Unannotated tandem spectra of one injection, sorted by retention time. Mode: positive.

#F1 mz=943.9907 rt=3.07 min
mz:
221.051 361.125 365.155 365.192 367.219 369.921 376.116 433.481 462.924 535.996 603.205 604.208 638.125 646.701 661.101 697.653 800.097 943.991
intensity:
76 59 142 130 57 65 61 65 58 61 170 102 65 72 70 69 59 999

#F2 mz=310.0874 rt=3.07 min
mz:
123.043 170.072 170.991 171.031 189.004 190.050 201.002 202.046 208.028 232.069 235.096 237.030 245.097 258.059 280.216 282.092 295.085 310.088
intensity:
188 197 308 210 208 199 212 295 190 293 252 413 212 205 216 240 454 999

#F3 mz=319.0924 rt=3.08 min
mz:
140.990 158.993 161.061 178.008 181.013 195.068 195.171 217.150 227.020 238.043 257.082 263.020 277.071 293.070 307.038 309.092 310.085 319.092
intensity:
139 169 116 133 125 148 123 126 130 143 215 123 130 253 120 141 882 999

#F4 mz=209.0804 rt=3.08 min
mz:
95.084 107.053 121.058 143.975 149.055 153.051 164.098 177.049 186.928 191.071 209.084
intensity:
120 152 88 139 210 30 115 34 142 391 999

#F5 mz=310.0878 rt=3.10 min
mz:
102.062 143.005 145.045 169.036 181.080 192.023 207.114 218.023 219.017 238.078 262.961 268.056 283.051 293.115 293.193 299.090 307.143 310.088
intensity:
218 276 448 245 236 300 215 224 405 374 276 251 193 276 218 267 264 999

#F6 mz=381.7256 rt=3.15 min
mz:
89.060 133.084 144.076 166.091 177.112 189.045 233.072 240.110 254.138 276.158 283.172 303.109 359.186 362.224 362.727 373.211 373.720 380.209
intensity:
999 695 163 343 355 224 268 240 211 231 182 182 523 163 274 856 334 196

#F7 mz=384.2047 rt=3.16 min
mz:
110.975 133.091 134.090 177.109 178.054 193.095 213.057 261.931 279.078 299.072 320.192 323.070 326.165 332.098 347.044 353.056 365.204 384.202
intensity:
56 45 54 99 45 47 56 48 51 45 51 46 44 63 46 60 73 999

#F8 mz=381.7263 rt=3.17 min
mz:
89.061 133.085 151.094 159.071 160.999 163.037 251.063 261.132 262.123 269.130 273.080 274.924 297.151 327.203 352.057 359.192 373.111 380.186
intensity:
596 999 715 694 680 596 548 735 610 562 638 694 555 624 860 825 728 749

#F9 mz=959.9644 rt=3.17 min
mz:
151.072 175.042 367.082 447.133 480.501 493.437 516.184 577.871 633.078 647.785 708.686 723.742 725.569 844.733 934.781 957.110 958.431 959.967
intensity:
223 243 221 248 268 172 156 165 149 210 292 163 250 187 201 187 152 999

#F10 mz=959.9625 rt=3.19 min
mz:
303.030 462.351 465.158 502.250 502.899 546.854 568.305 579.159 600.719 603.160 609.535 729.355 735.025 767.230 783.038 840.880 898.277 959.963
intensity:
164 157 119 160 126 181 179 150 101 109 193 102 205 116 193 159 112 999

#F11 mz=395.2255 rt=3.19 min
mz:
89.060 107.072 131.071 133.088 134.091 144.078 166.090 177.113 179.123 188.107 210.113 217.102 221.139 239.151 283.174 284.181 327.201 384.225
intensity:
595 112 134 999 244 174 426 770 89 166 166 100 256 204 298 99 97 89

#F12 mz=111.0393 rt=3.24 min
mz:
87.006 99.011 100.031 111.040
intensity:
171 144 999 630

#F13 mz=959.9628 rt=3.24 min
mz:
159.044 247.049 275.031 354.150 406.982 424.051 425.221 472.382 534.874 543.135 596.220 635.158 708.702 714.655 736.450 889.572 905.382 959.957
intensity:
258 317 364 283 214 210 226 283 201 251 207 245 214 189 226 173 226 999

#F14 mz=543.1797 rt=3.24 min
mz:
112.082 152.058 165.087 167.067 175.990 181.049 216.951 262.070 368.880 387.065 390.131 417.190 477.706 492.159 497.008 507.495 511.153 543.181
intensity:
140 207 285 179 173 460 147 151 179 165 138 174 146 143 144 271 140 999

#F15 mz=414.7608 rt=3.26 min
mz:
89.062 133.086 146.094 166.088 173.076 175.098 177.112 181.048 188.105 221.137 232.128 233.079 265.164 283.024 309.196 327.195 355.669 371.234
intensity:
842 993 105 155 97 98 999 142 205 137 103 559 232 103 96 120 93 110

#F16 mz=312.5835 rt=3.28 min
mz:
123.122 181.051 182.051 201.010 201.094 216.026 219.028 237.032 255.041 272.022 283.012 283.043 287.041 295.050 298.039 301.024 301.075 303.117
intensity:
55 999 146 49 48 58 49 48 110 50 42 48 51 159 55 43 380 41

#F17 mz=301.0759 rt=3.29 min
mz:
153.056 168.053 171.035 181.050 202.948 218.890 228.158 237.081 249.184 265.174 267.054 267.092 273.032 273.076 287.049 291.052 299.067 301.077
intensity:
95 116 123 999 92 65 64 65 70 64 70 93 89 67 68 73 81 392

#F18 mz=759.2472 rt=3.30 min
mz:
137.067 233.091 281.126 337.105 374.830 414.736 443.156 549.100 549.156 549.737 550.159 551.181 585.155 701.264 703.589 715.298 719.016 757.428
intensity:
53 106 43 63 48 49 42 57 999 43 229 68 47 46 61 52 53 73

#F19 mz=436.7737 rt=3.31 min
mz:
89.060 131.068 133.086 134.091 166.089 177.112 188.102 210.117 217.106 221.139 232.129 239.149 249.113 265.166 283.176 327.200 353.217 428.264
intensity:
819 52 999 53 64 466 262 75 54 192 92 84 60 59 122 64 110 102

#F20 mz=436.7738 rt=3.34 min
mz:
89.062 97.114 103.036 133.086 134.088 177.127 181.046 181.084 219.096 284.177 357.128 403.849 422.106 426.136 430.792 435.130 435.231 436.774
intensity:
999 276 307 847 327 347 253 247 445 235 267 258 388 324 296 333 655 279

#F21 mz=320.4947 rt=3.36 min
mz:
123.125 133.087 139.050 148.058 174.072 189.041 196.091 207.054 215.065 218.103 227.859 233.068 240.116 262.125 271.129 277.095 303.108 315.161
intensity:
491 487 432 432 859 546 669 444 576 648 563 885 999 643 618 754 783 487

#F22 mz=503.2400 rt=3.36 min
mz:
181.047 189.045 207.052 233.071 251.081 277.096 303.112 414.211 436.212 459.247 469.250 469.759 470.241 472.257 480.237 480.738 481.248 481.743
intensity:
100 269 378 418 204 240 135 175 97 96 319 227 96 97 999 450 158 128

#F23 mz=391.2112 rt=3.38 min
mz:
156.140 166.092 167.083 169.012 175.067 209.143 254.091 277.104 305.947 343.074 353.869 361.156 362.162 375.148 377.113 381.127 382.719 389.209
intensity:
434 999 481 418 507 628 502 544 764 502 418 528 461 481 623 408 450 680

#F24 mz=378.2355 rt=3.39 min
mz:
89.060 103.076 121.064 133.084 146.094 155.102 177.112 182.123 231.070 235.872 239.142 243.893 249.037 258.947 281.693 331.081 331.146 354.030
intensity:
448 682 246 999 325 278 585 351 280 257 364 296 260 233 322 268 275 325

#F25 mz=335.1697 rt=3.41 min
mz:
153.080 171.038 176.080 181.036 196.083 202.115 207.054 233.071 240.111 262.123 263.128 271.136 277.095 303.105 324.964 333.064 333.203 335.172
intensity:
42 71 46 42 89 60 44 111 136 68 43 54 141 61 44 999 76 852

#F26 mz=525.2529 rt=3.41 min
mz:
189.047 207.053 233.070 240.116 251.072 277.097 315.146 392.188 436.224 458.219 491.264 492.268 494.266 494.776 502.254 502.752 503.251 503.767
intensity:
172 367 340 214 148 235 124 263 131 160 500 138 500 305 999 354 259 156

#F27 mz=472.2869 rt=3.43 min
mz:
89.062 117.099 133.085 155.104 177.102 223.026 283.178 299.916 311.053 329.173 335.113 338.018 340.930 355.168 383.098 413.020 438.234 438.736
intensity:
347 192 999 271 267 226 335 217 185 185 230 180 194 278 203 182 180 276

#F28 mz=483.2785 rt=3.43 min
mz:
89.060 133.084 137.059 139.048 177.114 232.127 233.078 305.852 311.079 321.143 333.063 374.328 410.839 425.382 434.291 469.906 475.188 481.248
intensity:
532 259 370 290 999 195 213 206 204 219 235 299 199 210 250 308 208 252

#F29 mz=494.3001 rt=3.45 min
mz:
87.046 89.060 90.066 107.072 117.091 133.086 134.089 155.099 175.093 177.111 178.116 199.125 219.124 221.139 239.152 265.165 283.182 284.182
intensity:
49 573 51 42 86 999 120 76 57 553 125 110 84 284 59 72 133 67

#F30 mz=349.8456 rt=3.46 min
mz:
87.048 161.063 177.114 185.100 189.041 218.101 223.923 233.073 248.916 251.080 257.085 262.120 271.137 272.131 277.100 300.068 348.164 349.846
intensity:
131 114 113 130 95 90 113 115 96 84 91 95 146 93 95 106 158 999

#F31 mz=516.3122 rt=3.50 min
mz:
89.060 131.074 133.085 155.104 157.082 164.108 175.100 177.111 177.176 178.122 219.123 221.143 265.162 413.185 440.805 442.413 500.874 508.176
intensity:
627 80 999 108 51 65 58 829 47 98 66 199 175 49 50 49 47 54

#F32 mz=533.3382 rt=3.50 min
mz:
89.060 133.084 177.066 177.114 218.101 254.139 276.168 303.159 385.107 391.161 397.239 415.096 464.838 516.822 524.830 525.332 527.298 531.182
intensity:
155 999 148 274 186 143 157 275 143 146 181 148 148 181 240 404 462 168

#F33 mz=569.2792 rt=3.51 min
mz:
203.912 223.077 233.076 243.125 251.082 277.095 318.877 332.185 369.111 372.110 373.791 398.133 509.148 511.613 521.636 538.309 546.274 565.775
intensity:
439 643 531 424 858 814 429 736 439 429 453 458 643 604 453 823 999 443

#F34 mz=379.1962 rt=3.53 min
mz:
133.087 163.075 175.087 181.048 189.044 196.083 203.188 207.050 221.139 233.078 240.113 243.171 244.160 251.081 262.121 321.116 366.118 379.196
intensity:
72 63 70 168 63 101 60 122 70 110 189 88 81 106 105 167 185 999

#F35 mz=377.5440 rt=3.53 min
mz:
89.058 133.089 137.061 151.036 175.093 189.041 227.105 233.072 240.115 251.081 277.091 321.118 328.097 356.110 357.106 365.110 366.112 368.111
intensity:
489 885 546 606 507 535 639 567 699 457 845 532 471 731 757 999 903 575

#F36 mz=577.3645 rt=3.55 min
mz:
89.060 133.086 144.077 175.099 177.112 210.116 221.140 232.133 233.066 254.143 276.151 283.177 568.854 569.854 571.328 571.834 572.329 577.373
intensity:
438 882 185 148 999 124 160 196 147 301 136 196 508 137 771 506 154 461

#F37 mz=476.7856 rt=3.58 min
mz:
89.059 103.079 133.082 135.089 210.114 217.990 223.037 305.015 378.239 395.114 401.141 433.116 459.513 459.878 465.787 468.271 469.783 476.787
intensity:
643 425 509 432 363 327 469 349 400 374 323 341 360 418 378 999 327 679

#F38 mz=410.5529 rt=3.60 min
mz:
89.060 133.086 155.098 161.117 175.093 177.113 177.205 218.099 221.138 239.148 263.110 277.091 283.171 327.201 353.211 355.211 393.216 408.878
intensity:
850 999 150 82 78 861 78 189 229 86 101 157 183 137 89 83 107 237

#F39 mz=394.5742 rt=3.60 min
mz:
89.060 91.068 131.070 133.087 133.130 164.107 177.112 188.102 215.002 266.009 283.175 298.162 327.219 336.258 341.891 351.124 375.943 387.125
intensity:
584 99 86 999 83 85 449 94 83 90 172 93 87 85 86 85 100 92

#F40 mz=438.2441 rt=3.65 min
mz:
89.060 133.086 134.090 144.077 166.090 177.115 188.104 205.086 210.117 221.137 233.068 234.073 239.152 251.079 254.141 277.101 283.175 327.201
intensity:
717 999 120 136 371 235 123 171 185 273 303 165 135 227 144 166 302 144

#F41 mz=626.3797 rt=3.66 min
mz:
89.059 133.092 161.063 167.070 177.112 205.052 213.069 265.160 266.157 285.182 327.015 331.125 355.725 376.111 483.215 529.327 590.200 623.373
intensity:
686 597 234 306 999 234 294 327 330 267 299 284 294 234 265 291 361 303

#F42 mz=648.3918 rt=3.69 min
mz:
89.061 131.069 133.084 145.102 177.109 178.113 203.108 209.080 327.192 331.116 349.090 463.217 514.146 557.169 560.326 581.466 643.661 648.394
intensity:
649 526 465 327 999 274 311 274 453 283 313 288 294 300 291 297 322 635

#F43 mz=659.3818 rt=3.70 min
mz:
89.061 133.088 137.057 161.133 177.087 177.115 182.087 221.140 301.112 318.064 393.225 403.204 404.957 436.024 504.104 511.163 629.261 656.905
intensity:
313 999 279 201 218 378 279 224 218 239 211 192 199 201 199 266 298 283

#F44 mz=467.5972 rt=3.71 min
mz:
89.058 124.087 133.087 152.133 168.106 177.113 210.114 221.136 232.125 233.074 279.816 283.176 327.202 353.213 431.125 447.229 462.279 465.248
intensity:
999 132 935 126 120 642 127 135 116 126 108 186 197 193 114 138 107 163

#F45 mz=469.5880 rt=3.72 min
mz:
89.059 90.063 131.073 133.086 144.078 146.097 175.100 177.112 188.104 221.138 239.143 277.098 283.180 305.154 327.205 437.235 467.253 467.918
intensity:
596 135 108 999 98 165 124 667 197 211 101 95 144 95 125 95 195 214

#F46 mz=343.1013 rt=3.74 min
mz:
118.994 155.070 181.049 187.146 187.911 199.063 199.132 201.076 225.118 250.049 253.092 266.950 287.078 307.224 311.043 322.909 332.865 341.267
intensity:
87 67 999 85 73 81 86 79 93 83 88 77 83 77 103 96 89 100

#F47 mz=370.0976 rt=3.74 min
mz:
97.030 125.103 160.992 181.047 182.055 221.116 245.014 249.041 256.874 283.169 295.190 297.080 325.062 336.405 345.099 359.262 368.222 370.098
intensity:
173 184 190 999 262 186 272 146 171 218 148 196 163 220 241 156 359 321

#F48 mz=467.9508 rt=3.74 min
mz:
87.042 89.060 133.086 134.093 166.091 177.113 186.112 207.061 221.142 262.130 265.830 281.143 325.345 409.124 433.331 436.827 442.130 466.256
intensity:
227 997 999 612 254 726 251 403 460 342 302 267 254 267 235 291 270 238

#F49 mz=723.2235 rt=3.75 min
mz:
102.067 133.086 133.106 177.114 188.105 210.115 265.155 335.090 345.114 381.126 385.147 386.070 393.207 464.987 611.025 661.696 720.739 723.228
intensity:
32 142 40 122 33 35 31 39 36 35 31 34 32 32 33 32 62 999

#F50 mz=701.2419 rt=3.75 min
mz:
161.074 177.110 181.051 182.057 199.059 209.079 325.088 326.100 343.103 393.820 469.141 546.686 590.315 594.718 597.829 606.275 644.006 699.421
intensity:
54 59 999 132 144 57 141 53 400 54 54 58 57 68 63 58 63 61

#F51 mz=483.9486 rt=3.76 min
mz:
89.060 131.071 133.086 155.110 175.095 177.111 199.127 221.142 222.138 224.922 239.146 270.212 283.173 327.201 397.244 437.238 463.250 464.870
intensity:
802 151 999 164 247 597 273 401 247 198 296 153 277 236 170 163 185 270

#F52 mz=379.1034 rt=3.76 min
mz:
139.039 139.052 177.109 181.049 195.095 230.996 233.072 254.934 263.023 271.069 276.960 285.079 297.138 333.204 346.154 363.083 377.192 379.099
intensity:
149 175 154 999 231 128 309 151 135 142 184 267 191 144 146 142 132 591

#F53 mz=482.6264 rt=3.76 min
mz:
89.062 102.067 123.040 131.068 133.084 155.096 177.111 188.110 199.129 201.053 221.137 265.160 327.196 349.185 415.260 428.867 447.965 455.126
intensity:
171 183 163 249 999 173 665 171 163 186 396 292 189 266 163 179 187 163

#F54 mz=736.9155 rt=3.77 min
mz:
89.061 131.057 133.085 177.116 178.126 221.136 239.158 249.100 435.188 437.841 553.256 554.677 594.779 627.233 642.698 733.387 734.940 736.912
intensity:
183 135 463 197 161 222 144 136 163 182 142 131 156 135 201 138 171 999

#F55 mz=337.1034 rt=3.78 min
mz:
109.059 197.051 255.908 261.128 276.929 293.141 293.171 297.910 299.090 305.372 320.894 327.881 330.904 335.116 335.188 337.107
intensity:
170 125 226 40 66 191 118 219 125 146 80 148 184 559 683 999

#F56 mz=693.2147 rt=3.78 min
mz:
130.042 137.050 181.048 253.032 287.110 295.189 349.974 367.178 370.202 381.130 385.979 505.186 524.063 554.711 606.195 616.548 640.738 693.215
intensity:
63 60 59 73 66 61 94 58 77 62 102 70 69 61 89 89 79 999

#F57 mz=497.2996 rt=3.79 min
mz:
102.071 133.066 133.087 155.097 166.079 177.115 188.104 221.134 241.951 242.796 291.813 308.154 314.037 339.306 345.161 413.097 433.357 438.659
intensity:
386 430 999 371 349 709 378 562 364 375 316 320 330 309 345 382 364 485

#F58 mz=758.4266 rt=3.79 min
mz:
133.086 263.063 285.690 295.101 503.684 529.282 599.334 607.420 623.608 624.881 625.132 652.423 671.569 675.227 714.195 731.157 755.950 758.424
intensity:
280 150 161 148 204 166 234 180 168 185 171 199 147 147 152 148 351 999

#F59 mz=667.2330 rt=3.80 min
mz:
168.075 170.070 257.114 297.080 313.122 403.135 440.138 441.151 458.242 462.116 522.118 529.111 576.108 581.165 646.546 656.214 665.236 667.239
intensity:
80 61 54 53 58 53 223 88 54 73 85 76 59 70 79 69 53 999

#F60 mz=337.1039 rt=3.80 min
mz:
161.062 219.108 229.012 275.167 277.698 280.948 281.079 294.970 305.095 305.382 314.061 314.214 335.137 335.174 335.195 335.223 337.101
intensity:
189 268 153 160 60 46 268 218 256 108 146 139 240 144 172 151 999

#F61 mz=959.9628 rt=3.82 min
mz:
223.023 341.109 369.117 404.138 475.160 508.820 525.092 534.928 588.091 592.154 605.169 667.704 703.741 748.299 789.977 865.005 941.790 959.968
intensity:
429 367 318 331 327 362 349 455 389 433 336 323 331 385 349 411 314 999

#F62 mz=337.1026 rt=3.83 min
mz:
120.077 196.096 221.905 251.911 253.090 271.117 277.094 277.121 279.148 290.893 308.919 321.103 322.097 329.880 335.073 335.171 335.219 337.107
intensity:
84 68 111 77 100 79 81 73 72 67 58 92 86 105 108 100 67 999

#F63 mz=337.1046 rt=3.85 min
mz:
133.026 219.120 225.121 229.178 264.091 265.159 266.848 268.957 273.200 294.127 296.075 302.068 310.867 318.917 330.850 335.185 335.219 337.106
intensity:
67 54 107 145 72 101 93 43 63 173 98 83 77 48 18 375 143 999

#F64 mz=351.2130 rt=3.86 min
mz:
112.045 125.094 153.099 160.082 167.070 187.109 194.904 205.079 220.939 272.884 285.913 293.180 306.062 306.229 307.095 333.200 349.075 351.216
intensity:
104 110 91 97 134 73 107 87 82 53 104 59 95 103 74 74 67 999

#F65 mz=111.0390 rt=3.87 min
mz:
79.015 88.024 97.027 111.043
intensity:
539 999 673 243

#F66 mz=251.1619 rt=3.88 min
mz:
105.069 191.946 198.941 204.995 216.927 234.154 234.951 235.040 242.098 251.162
intensity:
42 80 74 46 39 42 148 39 40 999

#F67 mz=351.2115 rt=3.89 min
mz:
138.991 161.061 248.106 253.084 264.054 270.098 285.871 295.233 299.030 306.939 322.068 328.100 333.147 333.204 334.875 335.879 349.197 351.210
intensity:
274 229 205 183 234 226 165 298 229 284 239 252 157 260 205 210 321 999

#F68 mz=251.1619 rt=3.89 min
mz:
140.066 167.020 167.113 180.918 186.922 189.937 191.057 191.092 198.927 216.946 232.779 233.154 234.949 235.013 239.936 251.161
intensity:
22 29 40 24 23 7 27 19 55 32 16 70 170 31 22 999

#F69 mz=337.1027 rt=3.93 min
mz:
133.101 164.928 199.051 200.982 220.091 226.098 251.164 251.902 275.976 311.092 335.219 337.105
intensity:
123 182 182 207 157 308 171 168 218 38 635 999

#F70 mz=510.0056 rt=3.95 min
mz:
133.097 166.158 177.112 309.163 310.052 313.074 332.310 351.176 383.105 415.124 443.007 451.275 452.009 462.920 463.256 489.263 498.488 507.500
intensity:
232 193 266 201 209 263 292 271 222 245 201 196 190 245 214 323 446 999

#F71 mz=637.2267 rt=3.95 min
mz:
161.058 199.144 205.085 210.091 252.101 273.042 331.097 367.174 400.134 405.145 480.845 497.480 540.175 604.199 619.448 622.430 635.386 637.223
intensity:
197 216 225 218 220 240 233 225 250 197 263 222 216 212 205 216 193 999

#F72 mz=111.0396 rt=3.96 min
mz:
97.030 99.012 111.040
intensity:
999 809 682

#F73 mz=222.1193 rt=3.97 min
mz:
83.088 95.052 112.993 116.003 123.117 124.986 131.002 147.107 149.010 164.108 176.083 181.085 190.093 195.073 213.122 217.082 220.056 222.120
intensity:
153 97 162 117 135 109 113 144 100 134 118 82 117 128 143 193 92 999

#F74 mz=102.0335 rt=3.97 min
mz:
79.020 79.102 84.959 88.021 97.027
intensity:
399 73 177 553 999

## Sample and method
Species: Homo sapiens
MS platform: maXis
Study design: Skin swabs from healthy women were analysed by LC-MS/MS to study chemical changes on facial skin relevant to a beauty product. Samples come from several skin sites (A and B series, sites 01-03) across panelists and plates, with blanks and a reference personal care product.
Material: facial skin swab
Method: C18 reverse phase, ESI positive, maXis
Clinical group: healthy
Extract: ethanol-water 1:1
Project: Shiseido skin samples
MassIVE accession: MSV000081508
